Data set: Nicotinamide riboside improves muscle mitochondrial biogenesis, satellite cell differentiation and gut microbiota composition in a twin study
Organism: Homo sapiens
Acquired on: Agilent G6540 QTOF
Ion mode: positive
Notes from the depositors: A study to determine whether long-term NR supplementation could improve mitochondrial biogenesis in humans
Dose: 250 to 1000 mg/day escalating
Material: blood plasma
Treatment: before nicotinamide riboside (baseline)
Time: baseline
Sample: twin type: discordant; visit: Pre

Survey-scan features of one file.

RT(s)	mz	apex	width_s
261	160.077	4.4e2	4
262	196.024	1.0e3	6
262	218.093	8.9e2	6
262	446.136	6.8e2	6
262	229.199	6.4e2	7
262	867.542	6.3e2	4
262	90.935	4.3e2	30
262	520.058	4.0e2	3
262	222.110	7.4e2	4
262	428.385	6.0e2	5
262	309.228	5.9e2	16
262	181.170	4.8e2	19
262	376.100	4.7e2	4
262	617.235	4.0e2	4
263	115.086	1.5e3	4
263	409.372	8.2e2	6
264	72.080	8.8e2	4
264	237.233	6.3e2	6
264	262.255	4.5e2	10
264	688.519	3.8e2	27
265	439.382	1.1e3	24
265	226.180	6.7e2	15
265	281.196	4.2e2	7
265	430.169	1.6e3	9
265	105.954	1.2e3	21
265	527.434	1.1e3	20
265	299.139	1.0e3	4
265	435.125	9.5e2	10
265	199.130	8.2e2	24
265	378.325	6.4e2	23
265	211.144	4.9e2	5
265	105.042	4.3e2	6
266	190.107	1.2e3	5
266	210.159	7.2e2	7
266	84.081	5.6e2	2
266	386.123	5.0e2	8
266	672.525	5.0e2	21
266	89.059	4.3e2	15
266	251.152	3.8e2	6
267	381.340	6.1e2	16
267	174.123	6.1e2	16
267	391.343	4.4e2	11
267	253.192	3.7e2	6
268	382.378	1.1e3	10
268	223.153	5.9e2	12
268	295.210	4.7e2	12
268	213.195	3.9e2	9
268	224.128	1.2e3	24
268	285.298	5.9e2	13
268	708.496	4.3e2	10
269	145.985	5.1e2	24
269	358.091	4.2e2	13
269	146.079	4.0e2	7
269	234.222	3.9e2	19
269	141.101	3.7e2	20
270	103.955	2.1e3	38
270	102.054	5.6e2	4
270	142.095	5.0e2	6
270	150.111	4.7e2	4
270	58.064	3.8e2	5
270	102.091	1.7e3	4
270	202.119	1.6e3	6
270	351.330	6.5e2	22
270	237.170	5.9e2	20
270	243.207	4.4e2	15
271	212.146	1.0e3	10
271	251.183	6.0e2	9
271	272.233	5.5e2	23
271	453.346	4.0e2	5
271	644.492	7.1e2	16
271	566.569	3.8e2	4
272	391.284	1.5e3	14
272	337.143	1.4e3	4
272	628.498	7.7e2	9
272	469.435	5.7e2	4
272	195.185	5.6e2	18
272	69.069	5.3e2	3
272	375.102	5.0e2	12
272	395.167	4.7e2	4
272	364.143	4.1e2	5
273	544.238	8.0e2	3
273	408.178	7.6e2	6
273	164.073	7.3e2	3
273	312.158	6.9e2	4
273	196.144	3.9e2	6
273	256.175	3.8e2	12
273	794.547	7.2e2	4
273	428.336	6.8e2	10
273	316.322	5.8e2	27
273	198.159	4.1e2	9
274	199.129	5.3e2	10
274	392.289	4.6e2	7
274	557.443	3.9e2	4
274	585.477	3.8e2	7
274	497.422	5.9e2	13
274	203.064	5.2e2	23
274	257.223	3.9e2	5
274	375.096	3.8e2	6
276	223.217	6.1e2	7
276	196.023	5.6e2	7
276	325.199	4.0e2	9
276	109.075	5.4e2	6
276	428.382	5.3e2	18
276	111.055	4.0e2	9
277	242.223	7.8e2	7
277	208.134	5.9e2	16
277	359.123	1.1e3	7
277	130.050	6.4e2	3
277	239.148	6.1e2	6
277	708.493	5.1e2	7
277	391.342	4.6e2	6
277	208.170	4.1e2	7
277	435.318	4.0e2	5
278	180.049	8.9e2	11
278	193.141	8.1e2	7
278	59.060	7.8e2	6
278	222.113	7.4e2	13
278	226.157	7.2e2	6
279	158.067	1.4e3	16
279	168.123	1.0e3	5
279	226.183	6.5e2	4
279	322.286	4.9e2	5
279	290.284	4.2e2	7
279	142.097	7.6e2	7
279	157.133	7.5e2	11
279	251.186	5.3e2	9
280	80.947	9.1e2	9
280	266.171	8.2e2	2
280	308.296	6.8e2	8
280	316.319	5.7e2	5
280	615.481	5.6e2	18
281	241.155	9.1e2	9
281	212.143	8.4e2	4
281	363.311	5.0e2	9
282	1552.703	8.4e2	8
282	1009.307	7.0e2	4
282	1043.294	4.0e2	9
282	55.076	3.7e2	5
283	304.102	1.5e3	5
283	385.292	8.7e2	6
283	429.317	7.7e2	7
283	369.295	7.4e2	10
283	413.323	6.7e2	7
283	1519.210	5.5e2	8
283	444.333	5.0e2	4
283	1044.799	4.5e2	10
284	487.360	1.1e3	4
284	975.811	9.0e2	10
284	804.842	8.4e2	9
284	736.856	5.6e2	7
284	501.375	3.9e2	6
284	1112.782	3.9e2	12
284	1553.201	6.1e2	6
284	531.385	5.0e2	7
284	65.607	4.8e2	6
284	907.326	4.5e2	7
284	251.136	4.4e2	4
284	1179.269	4.2e2	4
284	444.339	4.2e2	5
285	1008.803	1.3e3	10
285	839.838	1.1e3	10
285	1145.280	6.2e2	10
285	65.770	5.3e2	5
285	1349.238	5.0e2	9
285	517.365	4.8e2	6
285	1452.721	4.1e2	10
285	55.000	4.1e2	4
285	1212.766	1.3e3	8
285	399.307	1.1e3	7
285	473.347	4.9e2	8
286	1586.693	1.9e3	9
286	1280.749	1.5e3	9
286	54.924	6.7e2	5
286	975.318	5.2e2	4
286	341.266	5.2e2	3
286	1248.759	3.8e2	10
287	940.815	1.2e3	9
287	1416.729	1.1e3	8
287	1451.223	7.3e2	4
287	1213.271	7.2e2	4
287	1315.249	6.4e2	9
287	1417.227	6.4e2	8
287	457.348	5.1e2	19
287	140.068	1.7e3	10
287	1348.741	1.3e3	9
287	443.333	1.1e3	10
287	355.280	9.4e2	9
287	1247.262	7.9e2	7
287	1484.712	7.7e2	6
287	1077.302	6.2e2	6
287	1485.216	6.2e2	8
288	1144.776	1.3e3	9
288	1076.789	1.2e3	9
288	217.105	1.2e3	14
288	872.829	1.1e3	4
288	1179.275	6.5e2	4
288	1111.290	5.5e2	8
288	571.465	4.3e2	5
288	273.164	5.1e2	4
288	311.254	4.1e2	5
288	976.811	3.8e2	13
288	1037.776	3.8e2	4
289	406.328	8.0e2	22
289	1100.750	7.2e2	7
289	1016.795	7.1e2	5
289	600.466	6.4e2	3
289	237.235	5.7e2	8
289	251.179	5.1e2	9
289	136.112	4.5e2	6
289	336.308	4.1e2	4
290	439.382	6.8e2	6
290	1220.757	5.9e2	4
290	1440.691	5.2e2	4
290	249.157	4.5e2	5
290	830.807	4.2e2	10
290	744.847	4.0e2	10
290	1508.679	3.9e2	4
290	173.079	1.9e3	19
290	948.809	6.6e2	7
290	1168.739	6.5e2	5
290	1084.784	6.2e2	7
290	1236.730	5.4e2	6
290	1356.726	5.1e2	4
290	1576.665	4.0e2	4
290	541.445	4.0e2	18
290	201.109	3.8e2	4
290	1424.714	3.8e2	3
291	424.361	1.1e3	6
291	556.440	9.7e2	45
291	360.321	8.6e2	7
291	964.776	8.2e2	5
291	540.887	8.0e2	10
291	228.195	7.4e2	4
291	1304.711	5.3e2	4
291	1152.769	5.1e2	6
291	139.048	5.0e2	10
291	1372.699	4.6e2	7
292	608.874	1.5e3	9
292	760.819	1.0e3	12
292	125.032	8.3e2	15
292	828.806	7.4e2	12
292	222.113	5.9e2	7
292	215.127	4.8e2	5
292	171.150	4.5e2	10
292	558.852	4.2e2	4
292	659.510	4.0e2	7
292	614.480	1.4e3	11
292	1032.765	7.9e2	9
292	141.069	4.8e2	6
292	227.154	3.7e2	3
293	624.845	9.7e2	12
293	104.053	7.7e2	4
293	737.920	6.8e2	2
293	377.328	6.3e2	6
293	316.321	4.7e2	16
293	123.055	4.4e2	5
293	311.314	4.0e2	10
293	194.022	1.6e3	2
293	133.032	1.5e3	2
293	329.997	1.4e3	3
293	250.177	9.7e2	17
293	669.932	8.6e2	2
293	1009.862	6.6e2	2
293	533.952	6.5e2	4
293	941.881	5.4e2	3
293	209.137	4.8e2	9
293	363.309	4.8e2	13
293	262.010	4.6e2	2
293	1145.841	3.8e2	4
294	420.883	1.3e3	6
294	496.419	1.2e3	35
294	239.148	5.5e2	7
294	685.433	4.7e2	13
294	225.129	4.5e2	10
294	376.312	4.4e2	6
294	676.867	4.2e2	5
295	488.871	1.1e3	12
295	352.896	9.9e2	4
295	692.828	9.7e2	11
295	377.325	8.7e2	14
295	450.316	6.6e2	10
295	223.154	5.3e2	13
295	142.095	4.2e2	4
295	203.063	3.8e2	10
295	144.102	1.1e3	5
295	472.902	5.2e2	9
295	199.126	4.7e2	6
295	378.322	4.2e2	7
296	570.457	1.4e3	131
296	413.266	1.1e3	15
296	556.858	1.0e3	12
296	422.883	7.2e2	6
296	210.161	4.5e2	17
296	898.791	4.2e2	8
296	407.330	3.7e2	10
296	241.155	1.4e3	12
296	227.175	8.2e2	12
296	896.793	7.8e2	11
296	600.465	7.4e2	32
296	243.287	5.6e2	18
296	628.498	4.6e2	31
296	676.860	4.5e2	12
296	256.176	4.2e2	16
297	216.923	1.6e3	11
297	694.831	4.1e2	10
297	682.802	3.8e2	7
298	122.054	6.2e2	12
298	559.515	5.6e2	17
298	558.859	5.3e2	8
298	490.869	5.1e2	10
298	672.523	3.9e2	9
298	223.216	3.9e2	4
298	762.817	3.9e2	5
298	310.310	1.3e3	15
298	420.886	1.1e3	4
298	105.954	9.7e2	15
298	239.148	9.5e2	7
298	453.397	5.5e2	33
298	702.529	4.0e2	7
298	378.326	3.7e2	4
299	380.334	7.6e2	12
299	483.407	6.5e2	17
299	336.313	6.1e2	13
299	196.145	4.4e2	11
299	198.054	1.2e3	2
299	218.920	7.9e2	7
299	162.124	5.9e2	9
299	284.911	5.8e2	7
300	350.326	1.3e3	42
300	380.336	1.2e3	35
300	663.453	4.4e2	15
300	546.831	3.9e2	4
301	369.297	3.7e2	4
301	452.394	1.4e3	106
301	333.299	6.2e2	13
301	157.133	5.7e2	20
301	370.953	5.1e2	5
301	196.127	3.9e2	12
302	348.974	1.2e3	5
302	234.982	1.0e3	6
302	661.004	6.2e2	2
302	492.976	5.2e2	4
302	409.372	4.6e2	18
302	150.112	4.5e2	6
302	425.365	4.0e2	21
303	156.077	2.0e3	3
303	259.005	1.9e3	4
303	571.037	1.9e3	3
303	178.087	1.4e3	2
303	396.038	1.3e3	2
303	382.379	1.1e3	6
303	1164.050	6.1e2	2
303	560.068	4.5e2	3
303	215.138	7.8e2	4
303	326.992	6.0e2	4
303	840.986	5.3e2	2
303	370.058	4.1e2	4
304	468.389	1.3e3	101
304	270.958	1.1e3	5
304	460.969	6.3e2	3
304	175.107	5.5e2	9
304	435.322	4.8e2	13
304	395.356	7.7e2	21
304	360.325	6.3e2	4
305	241.155	1.7e3	7
305	158.067	1.2e3	4
305	284.908	7.2e2	8
305	362.927	5.9e2	7
305	414.269	4.7e2	3
305	707.489	4.6e2	12
305	300.200	4.5e2	13
305	145.075	4.2e2	24
305	158.092	4.1e2	5
305	196.023	3.9e2	4
306	308.294	5.9e2	20
306	272.232	5.1e2	6
306	226.191	4.1e2	5
306	244.191	3.7e2	4
306	225.133	6.0e2	5
306	537.533	5.5e2	31
306	223.155	4.7e2	4
306	663.457	4.5e2	8
306	352.898	4.1e2	3
306	334.139	4.0e2	7
307	140.069	1.9e3	3
307	158.964	1.9e3	6
307	55.054	1.5e3	2
307	294.940	1.1e3	6
307	298.025	9.9e2	3
307	391.285	9.8e2	15
307	433.998	6.0e2	2
307	644.492	5.0e2	23
307	337.142	4.7e2	3
307	216.923	1.2e3	12
307	679.511	4.4e2	18
307	266.174	4.4e2	8
308	60.081	1.9e3	3
308	430.162	1.6e3	4
308	125.021	9.3e2	4
308	103.039	7.6e2	4
